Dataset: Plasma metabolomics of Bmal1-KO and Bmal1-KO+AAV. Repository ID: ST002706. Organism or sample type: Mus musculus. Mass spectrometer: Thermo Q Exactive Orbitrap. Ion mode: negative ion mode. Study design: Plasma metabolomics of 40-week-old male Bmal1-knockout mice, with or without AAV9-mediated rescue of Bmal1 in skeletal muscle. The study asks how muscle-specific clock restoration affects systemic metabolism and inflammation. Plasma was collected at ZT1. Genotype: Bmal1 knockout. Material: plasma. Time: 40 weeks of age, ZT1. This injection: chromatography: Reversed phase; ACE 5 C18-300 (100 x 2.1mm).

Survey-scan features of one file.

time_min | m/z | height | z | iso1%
8.94 | 147.045 | 1.5e5 | 1 | 11
8.95 | 127.076 | 1.9e5 | 1 | 8
8.95 | 239.053 | 1.5e5 | 1 | 10
8.95 | 349.092 | 1.1e5 | 1 | 20
8.95 | 425.218 | 9.3e4 | - | -
8.96 | 399.193 | 1.0e5 | 1 | 27
8.96 | 186.113 | 7.9e4 | 1 | 15
8.97 | 164.072 | 2.2e5 | - | -
8.97 | 342.056 | 2.2e5 | 1 | 15
8.97 | 264.040 | 1.1e5 | 1 | 13
8.97 | 435.153 | 8.0e4 | 1 | 26
8.99 | 317.114 | 2.9e5 | 1 | 18
9.00 | 181.087 | 1.0e5 | 1 | 11
9.01 | 90.027 | 7.8e4 | - | -
9.01 | 535.181 | 8.8e4 | 1 | 28
9.03 | 265.071 | 8.6e4 | 1 | 16
9.04 | 188.035 | 5.7e5 | 1 | 11
9.04 | 116.050 | 3.8e5 | - | -
9.04 | 411.238 | 7.9e4 | 1 | 28
9.05 | 200.129 | 7.8e4 | 1 | 12
9.06 | 299.065 | 2.3e5 | 1 | 14
9.06 | 549.161 | 9.8e4 | 1 | 32
9.07 | 201.113 | 1.2e5 | 1 | 12
9.07 | 407.207 | 1.0e5 | 1 | 24
9.07 | 216.124 | 1.7e5 | 1 | 14
9.07 | 261.134 | 8.9e4 | 1 | 13
9.08 | 222.023 | 3.4e5 | 1 | 11
9.08 | 189.113 | 9.5e4 | 1 | 10
9.09 | 236.092 | 3.8e5 | 1 | 13
9.09 | 160.040 | 1.9e5 | - | -
9.09 | 135.045 | 1.3e5 | 1 | 9
9.10 | 175.097 | 1.4e5 | 1 | 9
9.11 | 179.035 | 3.3e5 | 1 | 9
9.11 | 321.004 | 1.6e5 | 1 | 18
9.11 | 252.009 | 1.2e5 | - | -
9.11 | 383.128 | 1.0e5 | 1 | 20
9.11 | 204.030 | 9.2e4 | 1 | 23
9.11 | 303.054 | 9.1e4 | 1 | 12
9.12 | 273.043 | 1.6e5 | 1 | 14
9.14 | 180.973 | 4.1e5 | - | -
9.14 | 157.012 | 3.7e5 | - | -
9.14 | 165.055 | 2.7e5 | 1 | 11
9.14 | 174.002 | 7.9e4 | - | -
9.15 | 331.085 | 1.2e5 | 1 | 15
9.16 | 129.976 | 1.0e5 | - | -
9.17 | 171.102 | 7.7e4 | 1 | 10
9.17 | 212.002 | 3.1e5 | 1 | 10
9.18 | 189.113 | 1.4e5 | 1 | 8
9.18 | 151.040 | 1.1e5 | 1 | 7
9.19 | 254.101 | 1.0e5 | 1 | 11
9.20 | 843.400 | 7.7e4 | 1 | 39
9.20 | 381.228 | 1.8e5 | 1 | 23
9.20 | 323.059 | 1.2e5 | 1 | 15
9.20 | 343.139 | 1.4e5 | 1 | 18
9.21 | 173.082 | 2.8e5 | 1 | 9
9.21 | 265.119 | 2.0e5 | 1 | 15
9.21 | 281.114 | 1.2e5 | 1 | 16
9.21 | 241.039 | 1.1e5 | - | -
9.21 | 223.028 | 8.8e4 | - | -
9.22 | 231.069 | 8.8e4 | 1 | 14
9.23 | 363.069 | 3.3e5 | 1 | 17
9.23 | 238.054 | 1.5e5 | - | -
9.24 | 274.069 | 1.2e5 | 1 | 18
9.24 | 203.129 | 1.0e5 | 1 | 9
9.24 | 407.207 | 1.0e5 | 1 | 24
9.27 | 273.080 | 4.3e5 | 1 | 12
9.27 | 157.087 | 1.6e5 | 1 | 9
9.27 | 409.223 | 1.4e5 | 1 | 25
9.28 | 202.051 | 1.8e5 | - | -
9.28 | 485.166 | 1.7e5 | 1 | 25
9.30 | 373.186 | 1.4e5 | 1 | 22
9.30 | 325.092 | 7.4e5 | 1 | 18
9.30 | 393.080 | 7.8e4 | 1 | 16
9.32 | 215.002 | 6.7e5 | - | -
9.32 | 235.102 | 1.6e5 | 1 | 14
9.32 | 199.097 | 1.5e5 | 1 | 13
9.32 | 282.007 | 8.7e4 | 1 | 15
9.32 | 181.087 | 8.3e4 | 1 | 11
9.33 | 232.994 | 6.8e5 | 1 | 10
9.33 | 234.096 | 1.1e5 | - | -
9.33 | 447.093 | 1.2e5 | 1 | 21
9.33 | 231.077 | 1.1e5 | - | -
9.34 | 206.952 | 3.0e5 | 1 | 8
9.34 | 172.040 | 9.1e4 | 1 | 16
9.34 | 174.056 | 4.1e5 | 1 | 12
9.34 | 445.077 | 1.0e5 | 1 | 26
9.34 | 189.113 | 9.0e4 | 1 | 10
9.35 | 316.947 | 1.1e5 | - | -
9.35 | 335.125 | 1.0e5 | 1 | 21
9.35 | 287.139 | 1.2e5 | 1 | 17
9.36 | 324.000 | 2.2e5 | 1 | 19
9.36 | 249.012 | 1.4e5 | 1 | 10
9.36 | 201.113 | 8.6e4 | 1 | 13
9.36 | 232.022 | 5.0e5 | 1 | 10
9.36 | 319.116 | 8.9e4 | 1 | 20
9.37 | 351.059 | 1.4e5 | 1 | 16
9.37 | 120.045 | 1.7e5 | 1 | 9
9.37 | 165.019 | 1.7e5 | - | -
9.37 | 248.112 | 1.6e5 | 1 | 23
9.37 | 411.238 | 1.5e5 | 1 | 25
